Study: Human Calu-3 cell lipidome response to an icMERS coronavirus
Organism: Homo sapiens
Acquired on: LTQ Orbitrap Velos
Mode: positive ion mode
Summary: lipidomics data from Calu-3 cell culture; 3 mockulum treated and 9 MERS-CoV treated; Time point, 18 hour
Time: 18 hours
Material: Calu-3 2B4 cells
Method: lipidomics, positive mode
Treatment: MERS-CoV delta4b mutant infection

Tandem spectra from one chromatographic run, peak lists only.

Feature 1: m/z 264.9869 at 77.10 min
strong (>30%): 222.977 223.978 224.979 264.987
medium (5-30%): 221.992 247.242
weak (<5%): 95.085 97.101 109.101 111.117 135.117 149.133 247.972

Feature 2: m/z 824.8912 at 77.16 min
strong (>30%): 824.893
weak (<5%): 184.073 223.217 237.882 239.055 297.881 527.450 551.502 558.289 592.240 684.278 700.242 780.273 780.796

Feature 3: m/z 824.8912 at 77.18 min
strong (>30%): 551.612 765.704 766.677 806.726 807.717
medium (5-30%): 185.079 522.502 523.583 537.634 565.725 579.805 641.807 737.726 739.015 739.706 762.723 763.909 767.521

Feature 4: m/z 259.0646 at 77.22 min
strong (>30%): 217.225 241.249
medium (5-30%): 134.999 139.019 147.073 150.131 156.968 162.172 173.088 175.187 185.172 189.105 201.135 203.170 213.187 223.254 242.156 246.994

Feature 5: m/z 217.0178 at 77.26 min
strong (>30%): 154.985 157.021 173.048 199.084
medium (5-30%): 59.088 107.006 114.147 115.114 129.093 130.109 157.996 159.130 170.936 175.005 182.067 200.158
weak (<5%): 69.092 96.959

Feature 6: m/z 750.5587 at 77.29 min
strong (>30%): 364.288 387.232 390.346 707.609 732.630 733.621
medium (5-30%): 392.395 491.461 507.560 547.541 609.587 647.758 665.335 688.057 692.613 693.598 715.903 742.216

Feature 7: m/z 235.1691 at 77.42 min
strong (>30%): 193.094 217.120
medium (5-30%): 163.122 175.112 177.175 179.151 194.051
weak (<5%): 130.015 151.097 165.189 190.003 191.932 199.059 218.144

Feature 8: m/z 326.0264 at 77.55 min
strong (>30%): 266.047 267.009 308.255
medium (5-30%): 183.113 265.187 268.131 282.233 284.167 307.339 309.191
weak (<5%): 124.108 214.215 233.294 239.146 241.121 249.218 252.181 290.265

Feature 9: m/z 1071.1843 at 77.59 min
strong (>30%): 608.760 868.626 1004.520 1039.147 1053.418 1054.269
medium (5-30%): 420.261 486.414 631.858 683.860 722.461 919.436 961.985 986.685 1013.087 1026.093 1028.435 1035.702

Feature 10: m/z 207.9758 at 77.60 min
strong (>30%): 207.976
weak (<5%): 91.996 98.096 131.115 148.112 166.087 190.122 190.158

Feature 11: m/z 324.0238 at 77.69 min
strong (>30%): 264.073 264.933 306.267 307.219
medium (5-30%): 127.054 137.037 164.087 179.063 180.067 226.242 239.114 250.022 252.283 266.100 270.111 278.183 282.045 287.275

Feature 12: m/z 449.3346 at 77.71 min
strong (>30%): 141.052 290.168 291.161 431.361
medium (5-30%): 85.085 99.084 142.121 178.983 289.146 309.153 361.348 389.203 391.322 392.194 393.272 413.412 432.305 433.360

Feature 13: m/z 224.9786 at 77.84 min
strong (>30%): 207.109
medium (5-30%): 161.031 165.112 168.128 179.084 183.125 183.943 189.156 208.242
weak (<5%): 66.999 99.114 123.154 133.085 137.149 139.042 151.161 164.020 169.141

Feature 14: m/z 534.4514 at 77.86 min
strong (>30%): 516.528 517.509
medium (5-30%): 357.371 417.331 432.264 444.265 446.456 449.287 456.418 459.416 474.374 475.353 476.246 490.301 491.361 498.409 507.524 525.963

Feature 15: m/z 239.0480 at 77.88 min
strong (>30%): 179.012 197.013 221.163
medium (5-30%): 124.100 133.097 137.101 165.082 177.194 178.167 181.135 182.215 193.111 196.060 203.221 222.161
weak (<5%): 127.160 163.082 195.170

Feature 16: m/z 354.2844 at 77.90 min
strong (>30%): 103.056 175.115 336.352 337.251
medium (5-30%): 293.973 295.209 312.234 318.307
weak (<5%): 163.131 180.981 219.127 223.996 249.020 266.160 267.001 296.300 310.712 335.339

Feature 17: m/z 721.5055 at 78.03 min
strong (>30%): 702.887 703.811
medium (5-30%): 397.421 580.682 594.959 595.964 632.795 636.440 644.952 661.754 662.727 663.586 685.701 686.551 704.751 705.675 712.539 713.478

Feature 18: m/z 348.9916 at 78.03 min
strong (>30%): 146.948 147.810 288.980

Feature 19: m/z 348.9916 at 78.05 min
strong (>30%): 165.195 233.179 235.130 289.213 291.161 332.272 340.295
medium (5-30%): 211.181 214.116 247.009 251.293 253.162 261.246 263.207 267.254 273.216 290.204 307.196

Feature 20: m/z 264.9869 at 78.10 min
strong (>30%): 222.977 223.978 264.987
medium (5-30%): 221.993 224.979 247.242
weak (<5%): 97.101 109.101 149.132 247.972

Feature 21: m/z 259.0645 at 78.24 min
strong (>30%): 217.163 241.209
medium (5-30%): 72.035 110.984 155.184 156.987 159.021 169.133 175.140 185.220 186.103 197.045 203.061 211.147 218.100 223.169 242.224 244.065

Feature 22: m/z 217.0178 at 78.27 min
strong (>30%): 155.073 157.037 173.101 199.130
medium (5-30%): 109.101 115.134 119.104 129.011 149.014 157.883 159.137 161.169 175.178 181.121 189.060 200.176
weak (<5%): 110.931

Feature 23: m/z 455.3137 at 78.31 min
strong (>30%): 437.312
medium (5-30%): 195.068 223.139 267.098 309.213 325.279 327.154 329.143 337.362 373.132 381.401 394.294 395.235 396.184 409.394 438.254 446.900
weak (<5%): 371.358

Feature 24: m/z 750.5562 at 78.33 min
strong (>30%): 364.274 387.479 390.191 690.491 692.645 732.641 733.560
medium (5-30%): 361.319 365.353 425.218 467.426 583.134 614.282 626.620 672.939 687.426 714.603 715.772

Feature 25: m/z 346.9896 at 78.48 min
strong (>30%): 311.302 329.337
medium (5-30%): 162.962 180.096 193.069 205.182 223.170 235.116 237.099 249.316 250.223 271.164 287.220 301.182 302.256 305.022 315.051 330.144

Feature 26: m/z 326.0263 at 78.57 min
strong (>30%): 266.033 267.045 308.371
medium (5-30%): 268.235 284.260 290.329 309.336
weak (<5%): 154.150 159.089 180.204 193.216 207.152 251.144 252.276 281.236 289.351 294.812 316.919

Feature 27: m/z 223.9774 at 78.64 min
strong (>30%): 163.979 206.231
medium (5-30%): 110.062 124.089 152.202 153.054 165.137 167.064 181.144 183.066 189.120 207.252
weak (<5%): 125.974 128.105 166.169 178.115 182.152 195.186

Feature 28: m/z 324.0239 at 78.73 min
strong (>30%): 264.083 265.161 305.328 306.312 307.282
medium (5-30%): 138.113 139.083 168.023 169.140 194.123 239.104 262.244 266.067 278.265 282.281 283.296 288.358 296.265

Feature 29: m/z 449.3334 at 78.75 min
strong (>30%): 141.065 290.197 291.213 389.259 431.481
medium (5-30%): 85.088 143.055 179.020 289.125 308.235 309.301 361.298 390.172 391.424 403.470 407.040 413.415 432.491

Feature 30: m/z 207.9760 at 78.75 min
strong (>30%): 207.976
weak (<5%): 148.075 166.087 190.122

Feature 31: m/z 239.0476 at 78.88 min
strong (>30%): 116.968 138.000 162.001 179.027 180.995 196.040 197.041
medium (5-30%): 117.971 138.985 156.011 180.010 182.154 195.036 196.170 221.201 222.185
weak (<5%): 124.112 164.143

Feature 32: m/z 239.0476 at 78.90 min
strong (>30%): 178.993 197.043 221.191
medium (5-30%): 89.089 123.116 133.119 143.061 177.206 178.196 180.038 181.108 182.144 193.168 195.203 196.156 222.213
weak (<5%): 111.122 169.207

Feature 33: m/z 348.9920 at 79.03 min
strong (>30%): 289.190 331.376
medium (5-30%): 95.134 191.027 195.231 202.865 204.173 211.191 229.206 247.216 261.295 265.231 290.034 291.117 303.202 321.354 325.938 332.203

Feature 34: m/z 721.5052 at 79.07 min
strong (>30%): 661.616 702.846 703.731 704.687
medium (5-30%): 184.086 288.096 413.483 465.033 465.914 594.594 624.634 639.310 646.520 660.753 663.555 675.636 677.606 685.590

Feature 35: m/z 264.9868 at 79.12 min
strong (>30%): 222.977 223.978 264.987
medium (5-30%): 221.993 224.979 247.242
weak (<5%): 95.085 97.101 109.101 135.117 247.972

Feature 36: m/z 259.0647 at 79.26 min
strong (>30%): 196.142 203.062 216.995 241.221 242.151
medium (5-30%): 109.052 114.858 116.845 135.055 143.030 147.106 156.935 177.050 191.188 200.025 202.057 215.230 227.125

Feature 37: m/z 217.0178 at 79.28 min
strong (>30%): 154.966 157.028 173.077 199.128
medium (5-30%): 115.017 133.064 144.941 157.922 175.096 182.921 189.174
weak (<5%): 89.118

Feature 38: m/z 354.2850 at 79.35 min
strong (>30%): 103.049 175.124 337.335
medium (5-30%): 294.235 318.319 336.309
weak (<5%): 174.106 262.269 266.972 269.079 292.139 295.144 296.144 297.233 313.145 319.115

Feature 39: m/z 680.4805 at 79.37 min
strong (>30%): 624.578 662.685 663.551
medium (5-30%): 406.304 409.433 495.468 520.374 592.644 595.392 604.707 606.562 620.614 622.399 623.267 636.339 637.808 644.785 662.061

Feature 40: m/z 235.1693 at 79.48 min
strong (>30%): 193.006 217.247
medium (5-30%): 133.091 177.101 179.200 194.204 218.101
weak (<5%): 119.107 134.092 171.090 173.028 178.128 180.108 191.137 199.215

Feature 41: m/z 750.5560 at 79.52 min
strong (>30%): 364.278 390.399 732.763
medium (5-30%): 255.130 361.390 387.080 392.443 460.387 514.496 591.149 610.475 644.522 665.702 676.431 692.358 715.640 732.026 733.793

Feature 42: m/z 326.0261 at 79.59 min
strong (>30%): 265.977 267.003 308.177
medium (5-30%): 98.024 182.014 238.146 251.121 265.149 268.199 291.319 307.266 309.145
weak (<5%): 136.083 175.160 191.016 252.291 281.264 282.175

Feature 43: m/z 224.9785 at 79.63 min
strong (>30%): 207.183
medium (5-30%): 115.112 124.923 163.080 165.090 166.941 179.133 181.233 183.195 184.019 189.174 197.105 208.159
weak (<5%): 124.071 140.141 151.179 152.138 179.820

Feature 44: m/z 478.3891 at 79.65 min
strong (>30%): 460.384 461.474
medium (5-30%): 297.129 325.216 349.304 361.343 377.295 393.266 397.271 405.461 415.113 417.444 419.496 420.267 421.395 442.530 443.354 469.866

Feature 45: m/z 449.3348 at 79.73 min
strong (>30%): 141.129 142.137 290.183 291.155 391.133 431.506
medium (5-30%): 85.017 99.087 143.157 289.089 308.293 309.268 317.153 333.245 364.088 389.330 403.436 432.394

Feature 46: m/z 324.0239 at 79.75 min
strong (>30%): 264.068 265.026 306.290 307.288
medium (5-30%): 179.093 180.085 193.122 210.106 236.177 261.194 266.082 267.241 279.294 282.295 283.099 287.333 288.177 305.290

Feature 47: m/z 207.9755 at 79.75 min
strong (>30%): 207.976
weak (<5%): 98.097 122.938 148.111 150.867 151.122 160.857 161.141 166.086 166.124 186.850 190.123 190.158

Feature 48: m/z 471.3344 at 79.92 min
strong (>30%): 270.247 383.335 389.332 411.296 435.364 453.361 454.471
medium (5-30%): 253.071 283.207 289.059 329.175 330.343 331.331 373.412 386.084 387.335 413.369 427.306

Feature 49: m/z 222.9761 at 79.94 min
strong (>30%): 181.957 205.171
medium (5-30%): 123.046 163.066 164.064 177.114 181.054 187.189 195.234 207.116
weak (<5%): 98.060 113.128 135.066 149.111 151.148 165.068 179.131 191.096

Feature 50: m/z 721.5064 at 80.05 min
strong (>30%): 661.492 703.617 705.602
medium (5-30%): 184.152 397.392 451.429 533.459 540.175 587.333 591.632 634.305 636.170 637.250 662.626 677.528 685.848 692.209 704.621

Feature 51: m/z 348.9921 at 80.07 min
strong (>30%): 331.336
medium (5-30%): 123.038 163.159 195.223 207.235 235.119 261.248 289.191 291.274 293.200 303.287 313.205 332.283
weak (<5%): 161.170 166.121 231.108 249.211 278.111

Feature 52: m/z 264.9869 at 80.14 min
strong (>30%): 222.977 223.978 264.987
medium (5-30%): 221.993 224.979 247.242
weak (<5%): 95.085 97.101 109.101 247.972

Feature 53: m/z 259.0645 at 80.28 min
strong (>30%): 156.965 163.066 170.049 175.129 181.052 199.147 200.018 241.131 242.209
medium (5-30%): 117.084 154.128 177.158 184.054 202.885 216.003 223.186 230.168 231.174

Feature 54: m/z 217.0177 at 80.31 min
strong (>30%): 155.149 157.085 173.036 199.115
medium (5-30%): 83.009 110.975 113.065 128.926 138.881 158.049 159.036 161.158 174.919 176.021 181.083 200.091
weak (<5%): 59.078 183.051

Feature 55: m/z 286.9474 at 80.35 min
strong (>30%): 104.992 177.067
medium (5-30%): 160.977
weak (<5%): 97.857 100.972 107.115 125.989 134.025 139.963 166.039 174.873 204.957 205.264 224.967 234.139 245.100 257.190 285.054

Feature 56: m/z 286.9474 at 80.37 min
strong (>30%): 104.942 269.272
medium (5-30%): 82.951 124.933 128.933 137.102 139.056 177.175 184.216 205.129 208.097 227.148 228.035 229.079 245.150 246.149 270.157 272.111

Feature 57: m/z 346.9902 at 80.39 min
strong (>30%): 329.127
medium (5-30%): 85.095 160.943 165.111 186.970 203.092 204.101 227.248 233.210 259.305 273.332 276.257 289.300 291.254 303.043 304.262 305.201 330.196

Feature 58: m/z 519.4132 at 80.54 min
strong (>30%): 501.461
medium (5-30%): 255.125 429.511 435.205 437.139 459.310 460.312 461.346 462.222 473.665 477.459 491.699 502.398 503.233
weak (<5%): 165.022 332.972 400.826 511.446

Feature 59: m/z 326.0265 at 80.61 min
strong (>30%): 266.124 266.960 308.280
medium (5-30%): 183.202 252.155 265.184 283.247 284.136 290.272 291.319
weak (<5%): 81.097 123.093 182.052 194.153 200.076 208.124 237.238 268.285

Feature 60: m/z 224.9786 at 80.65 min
strong (>30%): 179.133 207.101
medium (5-30%): 151.089 165.051 167.089 183.106 183.990 189.192 197.106 208.247
weak (<5%): 105.049 109.147 124.126 128.047 137.085 148.148 195.131 201.878
